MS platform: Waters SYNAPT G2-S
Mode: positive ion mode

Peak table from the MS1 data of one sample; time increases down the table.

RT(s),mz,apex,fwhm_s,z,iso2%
1033,564.355,5.9e2,70,-,-
1033,407.336,5.8e2,207,-,-
1033,207.186,5.4e2,62,-,-
1033,668.621,4.8e2,37,-,-
1033,162.092,4.7e2,102,-,-
1033,459.280,4.6e2,94,-,-
1033,149.096,3.8e2,77,-,-
1033,181.109,3.7e2,33,-,-
1033,225.162,3.2e2,57,-,-
1033,247.181,2.4e2,28,-,-
1038,284.026,1.0e3,162,-,-
1038,343.015,9.6e2,127,-,-
1038,294.206,9.0e2,171,-,-
1038,224.060,7.7e2,37,-,-
1038,241.272,5.7e2,28,-,-
1038,311.204,5.4e2,151,-,-
1038,327.381,4.7e2,52,-,-
1038,187.127,4.2e2,33,-,-
1038,537.485,4.0e2,37,-,-
1038,154.123,3.7e2,50,-,-
1038,155.118,3.2e2,20,-,-
1038,311.270,3.0e2,24,-,-
1038,402.361,2.7e2,37,-,-
1041,102.092,1.1e3,89,-,-
1041,181.134,8.0e2,151,-,-
1041,290.174,6.2e2,154,-,-
1041,149.045,5.9e2,239,-,-
1041,372.101,5.2e2,114,-,-
1041,644.495,4.6e2,101,-,-
1041,628.499,4.3e2,69,-,-
1041,727.232,4.0e2,32,-,-
1041,776.230,3.5e2,32,-,-
1041,575.500,3.4e2,49,-,-
1041,804.656,2.9e2,42,-,-
1046,138.092,1.0e3,208,-,-
1046,344.991,7.5e2,146,-,-
1046,234.185,7.4e2,223,-,-
1046,834.742,6.8e2,49,-,-
1046,373.063,5.7e2,94,-,-
1046,843.691,5.1e2,69,-,-
1046,822.738,4.7e2,28,-,-
1046,578.123,4.4e2,32,-,-
1046,752.636,3.9e2,85,-,-
1046,672.529,3.8e2,45,-,-
1050,101.060,6.8e2,42,-,-
1050,577.125,6.4e2,126,-,-
1050,331.208,5.4e2,77,-,-
1050,248.059,5.0e2,114,-,-
1050,164.107,4.9e2,102,-,-
1050,282.207,4.4e2,42,-,-
1050,577.516,4.1e2,106,-,-
1050,787.594,4.0e2,28,-,-
1055,504.108,1.2e3,101,-,-
1055,556.439,7.8e2,142,-,-
1055,151.097,7.5e2,179,-,-
1055,380.294,7.2e2,228,-,-
1055,780.149,6.9e2,57,-,-
1055,309.189,6.2e2,293,-,-
1055,212.164,6.1e2,159,-,-
1055,520.328,5.8e2,129,-,-
1058,195.122,9.7e2,94,-,-
1058,837.761,8.7e2,45,-,-
1058,323.196,8.6e2,194,-,-
1058,823.748,8.5e2,64,-,-
1058,432.279,6.2e2,187,-,-
1058,794.727,6.2e2,97,-,-
1058,227.200,5.8e2,138,-,-
1058,343.294,5.6e2,97,-,-
1058,806.715,4.9e2,49,-,-
1058,198.187,4.7e2,33,-,-
1058,319.283,4.0e2,142,-,-
1058,792.677,3.4e2,45,-,-
1058,834.763,2.9e2,74,-,-
1062,764.207,8.1e2,45,-,-
1062,372.064,7.4e2,159,-,-
1062,324.326,6.4e2,187,-,-
1062,220.170,6.3e2,207,-,-
1062,292.188,5.8e2,40,-,-
1062,262.180,5.7e2,92,-,-
1062,215.127,5.0e2,20,-,-
1062,193.170,4.1e2,37,-,-
1062,196.170,4.1e2,57,-,-
1062,803.655,3.4e2,33,-,-
1066,848.757,8.5e2,65,-,-
1066,175.133,6.5e2,187,-,-
1066,211.181,5.3e2,248,-,-
1066,359.011,4.8e2,77,-,-
1066,252.206,4.3e2,21,-,-
1066,714.583,3.8e2,37,-,-
1070,490.055,4.9e2,119,-,-
1070,223.028,4.3e2,70,-,-
1070,841.674,3.1e2,33,-,-
1070,729.593,2.8e2,49,-,-
1070,357.211,2.5e2,21,-,-
1075,224.128,7.4e2,106,-,-
1075,354.284,7.3e2,126,-,-
1075,705.131,7.2e2,102,-,-
1075,824.775,6.3e2,62,-,-
1075,170.117,6.1e2,248,-,-
1075,817.661,4.7e2,89,-,-
